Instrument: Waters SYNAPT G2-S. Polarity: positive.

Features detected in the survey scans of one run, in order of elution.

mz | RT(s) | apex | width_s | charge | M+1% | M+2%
241.119 | 35 | 1.4e3 | 3 | - | - | -
246.133 | 35 | 1.2e3 | 3 | - | - | -
851.264 | 35 | 1.1e3 | 6 | - | - | -
272.171 | 35 | 9.6e2 | 3 | - | - | -
351.068 | 35 | 8.8e2 | 5 | - | - | -
201.124 | 35 | 7.2e2 | 9 | - | - | -
146.027 | 35 | 6.8e2 | 9 | - | - | -
261.108 | 35 | 5.3e2 | 6 | - | - | -
257.113 | 35 | 5.0e2 | 4 | - | - | -
163.061 | 35 | 4.2e2 | 8 | - | - | -
124.087 | 37 | 6.4e3 | 4 | - | - | -
166.098 | 37 | 5.0e3 | 4 | - | - | -
268.946 | 37 | 4.4e3 | 8 | - | - | -
128.107 | 37 | 3.5e3 | 4 | - | - | -
168.066 | 37 | 3.4e3 | 4 | - | - | -
204.033 | 37 | 3.4e3 | 3 | - | - | -
194.093 | 37 | 2.8e3 | 4 | - | - | -
122.060 | 37 | 2.5e3 | 4 | - | - | -
200.092 | 37 | 2.3e3 | 5 | - | - | -
233.150 | 37 | 2.2e3 | 4 | - | - | -
239.139 | 37 | 2.0e3 | 3 | - | - | -
255.134 | 37 | 1.7e3 | 5 | - | - | -
867.238 | 37 | 1.6e3 | 7 | 1 | 40 | -
333.162 | 37 | 1.5e3 | 3 | - | - | -
216.098 | 37 | 1.5e3 | 4 | - | - | -
254.070 | 37 | 1.3e3 | 6 | - | - | -
218.102 | 37 | 1.1e3 | 6 | - | - | -
192.033 | 37 | 9.4e2 | 8 | - | - | -
290.928 | 37 | 7.4e2 | 7 | - | - | -
270.945 | 37 | 6.9e2 | 4 | - | - | -
219.098 | 37 | 6.7e2 | 5 | - | - | -
306.903 | 37 | 6.1e2 | 7 | - | - | -
362.013 | 37 | 4.9e2 | 5 | - | - | -
315.085 | 37 | 4.6e2 | 7 | - | - | -
101.060 | 38 | 6.0e3 | 4 | - | - | -
252.972 | 38 | 3.7e3 | 5 | - | - | -
133.061 | 38 | 3.7e3 | 5 | - | - | -
130.123 | 38 | 3.2e3 | 4 | - | - | -
261.145 | 38 | 2.9e3 | 5 | - | - | -
183.113 | 38 | 1.9e3 | 6 | - | - | -
426.064 | 38 | 1.5e3 | 6 | - | - | -
482.952 | 38 | 1.0e3 | 4 | - | - | -
341.048 | 39 | 5.6e3 | 4 | - | - | -
258.097 | 39 | 2.6e3 | 6 | - | - | -
115.050 | 39 | 1.2e3 | 9 | - | - | -
247.079 | 39 | 8.7e2 | 4 | - | - | -
429.079 | 40 | 6.0e3 | 4 | - | - | -
171.076 | 40 | 5.2e3 | 5 | - | - | -
391.027 | 40 | 4.8e3 | 4 | - | - | -
409.075 | 40 | 3.6e3 | 4 | - | - | -
195.077 | 40 | 3.0e3 | 4 | - | - | -
269.053 | 40 | 2.8e3 | 3 | - | - | -
139.097 | 40 | 2.6e3 | 5 | - | - | -
253.080 | 40 | 2.5e3 | 3 | - | - | -
991.335 | 40 | 2.4e3 | 4 | - | - | -
273.155 | 40 | 2.2e3 | 5 | - | - | -
393.100 | 40 | 2.1e3 | 9 | - | - | -
214.071 | 40 | 2.0e3 | 3 | - | - | -
244.093 | 40 | 2.0e3 | 6 | - | - | -
413.106 | 40 | 1.9e3 | 4 | - | - | -
357.022 | 40 | 1.9e3 | 3 | - | - | -
276.108 | 40 | 1.9e3 | 7 | - | - | -
241.081 | 40 | 1.7e3 | 5 | - | - | -
160.060 | 40 | 1.6e3 | 8 | - | - | -
256.093 | 40 | 1.5e3 | 5 | - | - | -
286.092 | 40 | 1.1e3 | 8 | - | - | -
202.107 | 40 | 9.9e2 | 9 | - | - | -
324.095 | 40 | 8.1e2 | 8 | - | - | -
246.146 | 40 | 7.6e2 | 9 | - | - | -
288.119 | 40 | 5.7e2 | 6 | - | - | -
214.995 | 40 | 5.0e2 | 4 | - | - | -
298.115 | 41 | 4.3e3 | 3 | - | - | -
513.121 | 41 | 3.1e3 | 4 | - | - | -
238.072 | 41 | 2.5e3 | 6 | - | - | -
241.031 | 41 | 2.4e3 | 3 | - | - | -
188.092 | 41 | 1.6e3 | 9 | - | - | -
275.071 | 41 | 9.1e2 | 18 | - | - | -
256.081 | 41 | 8.7e2 | 4 | - | - | -
270.108 | 41 | 8.3e2 | 6 | - | - | -
275.135 | 41 | 7.8e2 | 5 | - | - | -
168.077 | 41 | 7.8e2 | 10 | - | - | -
973.324 | 41 | 4.5e2 | 4 | - | - | -
155.045 | 42 | 6.1e3 | 4 | - | - | -
321.116 | 42 | 5.7e3 | 4 | - | - | -
337.090 | 42 | 5.6e3 | 4 | - | - | -
157.098 | 42 | 5.2e3 | 3 | - | - | -
305.134 | 42 | 4.9e3 | 4 | - | - | -
364.063 | 42 | 4.4e3 | 4 | - | - | -
269.074 | 42 | 4.3e3 | 4 | - | - | -
189.124 | 42 | 4.3e3 | 4 | - | - | -
128.082 | 42 | 3.6e3 | 8 | - | - | -
175.119 | 42 | 2.9e3 | 5 | - | - | -
104.071 | 42 | 2.9e3 | 5 | - | - | -
185.092 | 42 | 2.6e3 | 7 | - | - | -
156.077 | 42 | 2.5e3 | 5 | - | - | -
408.052 | 42 | 1.4e3 | 7 | - | - | -
178.086 | 42 | 1.2e3 | 8 | - | - | -
224.140 | 42 | 1.1e3 | 5 | - | - | -
196.108 | 42 | 1.1e3 | 7 | - | - | -
111.056 | 42 | 1.0e3 | 11 | - | - | -
251.113 | 42 | 9.3e2 | 8 | - | - | -
114.092 | 42 | 7.2e2 | 4 | - | - | -
178.098 | 42 | 7.1e2 | 4 | - | - | -
187.072 | 42 | 5.5e2 | 7 | - | - | -
145.050 | 43 | 6.2e3 | 5 | - | - | -
124.040 | 43 | 5.9e3 | 3 | - | - | -
155.082 | 43 | 5.5e3 | 7 | - | - | -
121.040 | 43 | 5.5e3 | 9 | - | - | -
168.066 | 43 | 4.7e3 | 4 | - | - | -
351.158 | 43 | 4.7e3 | 5 | - | - | -
330.118 | 43 | 4.7e3 | 3 | - | - | -
141.066 | 43 | 4.5e3 | 5 | - | - | -
216.123 | 43 | 4.2e3 | 4 | - | - | -
331.161 | 43 | 4.1e3 | 4 | - | - | -
112.051 | 43 | 4.1e3 | 7 | - | - | -
172.097 | 43 | 3.9e3 | 4 | - | - | -
154.061 | 43 | 3.6e3 | 5 | - | - | -
154.051 | 43 | 3.1e3 | 4 | - | - | -
152.071 | 43 | 2.7e3 | 5 | - | - | -
203.139 | 43 | 2.6e3 | 11 | - | - | -
154.087 | 43 | 2.5e3 | 4 | - | - | -
156.102 | 43 | 2.5e3 | 3 | - | - | -
112.112 | 43 | 2.5e3 | 4 | - | - | -
215.139 | 43 | 2.1e3 | 6 | - | - | -
289.176 | 43 | 1.7e3 | 5 | - | - | -
288.107 | 43 | 9.8e2 | 14 | - | - | -
239.104 | 43 | 8.3e2 | 8 | - | - | -
240.088 | 43 | 8.2e2 | 11 | - | - | -
302.135 | 43 | 8.1e2 | 6 | - | - | -
271.129 | 43 | 6.6e2 | 13 | - | - | -
183.076 | 43 | 6.5e2 | 21 | - | - | -
315.156 | 43 | 6.3e2 | 7 | - | - | -
228.123 | 43 | 4.6e2 | 8 | - | - | -
142.087 | 44 | 5.5e3 | 3 | - | - | -
244.118 | 44 | 5.2e3 | 4 | - | - | -
442.191 | 44 | 4.0e3 | 5 | - | - | -
186.112 | 44 | 3.0e3 | 5 | - | - | -
280.139 | 44 | 2.8e3 | 5 | - | - | -
140.107 | 44 | 2.6e3 | 6 | - | - | -
143.034 | 44 | 2.4e3 | 10 | - | - | -
381.117 | 44 | 1.9e3 | 6 | - | - | -
365.143 | 44 | 1.8e3 | 5 | - | - | -
196.072 | 44 | 1.8e3 | 4 | - | - | -
234.134 | 44 | 1.6e3 | 6 | - | - | -
319.162 | 44 | 1.4e3 | 3 | - | - | -
108.044 | 44 | 1.2e3 | 10 | - | - | -
246.134 | 44 | 9.6e2 | 16 | - | - | -
203.103 | 44 | 8.0e2 | 5 | - | - | -
319.066 | 44 | 7.9e2 | 6 | - | - | -
300.119 | 44 | 7.8e2 | 9 | - | - | -
279.094 | 44 | 7.5e2 | 13 | - | - | -
215.049 | 44 | 6.0e2 | 4 | - | - | -
291.126 | 44 | 6.0e2 | 5 | - | - | -
144.066 | 45 | 4.8e3 | 4 | - | - | -
112.039 | 45 | 2.9e3 | 5 | - | - | -
102.055 | 45 | 2.7e3 | 5 | - | - | -
226.070 | 45 | 1.6e3 | 11 | - | - | -
146.081 | 45 | 1.2e3 | 10 | - | - | -
314.108 | 45 | 8.7e2 | 13 | - | - | -
251.070 | 45 | 5.9e2 | 5 | - | - | -
241.130 | 46 | 5.7e3 | 8 | - | - | -
179.118 | 46 | 3.4e3 | 9 | - | - | -
124.076 | 46 | 2.7e3 | 4 | - | - | -
190.071 | 46 | 2.7e3 | 3 | - | - | -
110.061 | 46 | 2.5e3 | 4 | - | - | -
533.221 | 46 | 2.0e3 | 3 | - | - | -
246.109 | 46 | 2.0e3 | 4 | - | - | -
148.061 | 46 | 1.5e3 | 5 | - | - | -
272.113 | 46 | 1.2e3 | 12 | - | - | -
244.129 | 46 | 1.2e3 | 5 | - | - | -
162.077 | 46 | 9.0e2 | 8 | - | - | -
202.071 | 46 | 8.2e2 | 17 | - | - | -
252.096 | 46 | 6.9e2 | 8 | - | - | -
248.076 | 46 | 5.8e2 | 10 | - | - | -
224.091 | 47 | 4.6e3 | 6 | - | - | -
127.061 | 47 | 4.3e3 | 3 | - | - | -
110.035 | 47 | 4.0e3 | 3 | - | - | -
290.124 | 47 | 3.6e3 | 10 | - | - | -
135.006 | 47 | 3.0e3 | 4 | - | - | -
162.022 | 47 | 1.9e3 | 11 | - | - | -
232.118 | 47 | 1.6e3 | 11 | - | - | -
137.060 | 47 | 1.4e3 | 13 | - | - | -
246.042 | 47 | 1.3e3 | 7 | - | - | -
378.020 | 47 | 1.2e3 | 3 | - | - | -
303.119 | 47 | 1.2e3 | 7 | - | - | -
245.062 | 47 | 6.6e2 | 10 | - | - | -
476.172 | 47 | 5.1e2 | 10 | - | - | -
459.089 | 48 | 4.5e3 | 4 | - | - | -
201.087 | 48 | 4.3e3 | 5 | - | - | -
113.071 | 48 | 4.2e3 | 3 | - | - | -
316.103 | 48 | 3.4e3 | 5 | - | - | -
192.102 | 48 | 3.4e3 | 4 | - | - | -
180.102 | 48 | 3.1e3 | 5 | - | - | -
115.087 | 48 | 2.9e3 | 5 | - | - | -
220.129 | 48 | 2.4e3 | 6 | - | - | -
154.073 | 48 | 2.1e3 | 5 | - | - | -
199.021 | 48 | 1.8e3 | 5 | - | - | -
246.098 | 48 | 1.7e3 | 6 | - | - | -
225.123 | 48 | 1.3e3 | 5 | - | - | -
344.091 | 48 | 9.8e2 | 6 | - | - | -
